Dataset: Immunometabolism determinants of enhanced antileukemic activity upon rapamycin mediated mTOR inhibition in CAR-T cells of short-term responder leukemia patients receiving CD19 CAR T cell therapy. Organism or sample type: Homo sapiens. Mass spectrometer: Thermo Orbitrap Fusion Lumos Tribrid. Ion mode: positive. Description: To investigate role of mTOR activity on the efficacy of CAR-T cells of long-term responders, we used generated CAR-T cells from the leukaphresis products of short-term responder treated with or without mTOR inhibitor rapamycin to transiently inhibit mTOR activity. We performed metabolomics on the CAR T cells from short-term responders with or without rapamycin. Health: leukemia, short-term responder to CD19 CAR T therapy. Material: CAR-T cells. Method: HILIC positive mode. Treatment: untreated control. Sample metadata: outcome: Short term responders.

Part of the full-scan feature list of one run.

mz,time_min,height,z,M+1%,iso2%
75.100,8.62,2.8e5,-,-,-
86.096,8.66,2.8e5,-,-,-
111.055,8.66,1.4e5,-,-,-
125.107,8.69,3.5e5,-,-,-
156.113,8.71,2.4e5,-,-,-
121.966,8.72,4.7e5,-,-,-
111.055,8.72,3.4e5,1,7,-
120.982,8.72,2.8e5,-,-,-
106.086,8.73,4.5e5,-,-,-
75.100,8.73,2.8e5,-,-,-
123.964,8.73,1.9e5,-,-,-
556.054,8.74,1.1e5,-,-,-
552.060,8.76,3.8e5,-,-,-
125.107,8.76,2.7e5,-,-,-
551.062,8.76,2.6e5,-,-,-
658.067,8.76,1.4e5,-,-,-
283.050,8.77,5.7e5,-,-,-
123.964,8.77,2.5e5,-,-,-
365.550,8.77,2.0e5,-,-,-
419.552,8.77,1.6e5,-,-,-
418.554,8.77,1.6e5,-,-,-
364.552,8.77,1.6e5,-,-,-
337.052,8.77,1.3e5,-,-,-
338.050,8.78,8.8e5,-,-,-
707.076,8.78,3.0e5,1,7,-
71.037,8.78,1.3e5,-,-,-
312.547,8.78,1.3e5,-,-,-
179.041,8.79,1.4e6,-,-,-
717.060,8.79,1.3e6,1,8,45
709.072,8.79,1.2e6,1,9,-
340.047,8.79,7.6e5,-,-,-
287.044,8.79,5.5e5,-,-,-
553.059,8.79,3.3e5,-,-,-
446.054,8.79,3.1e5,-,-,-
339.049,8.79,2.8e5,-,-,-
342.044,8.79,2.8e5,-,-,-
499.057,8.79,2.1e5,1,18,95
448.051,8.79,1.9e5,1,18,33
497.060,8.79,1.8e5,1,16,-
607.061,8.79,1.6e5,1,44,57
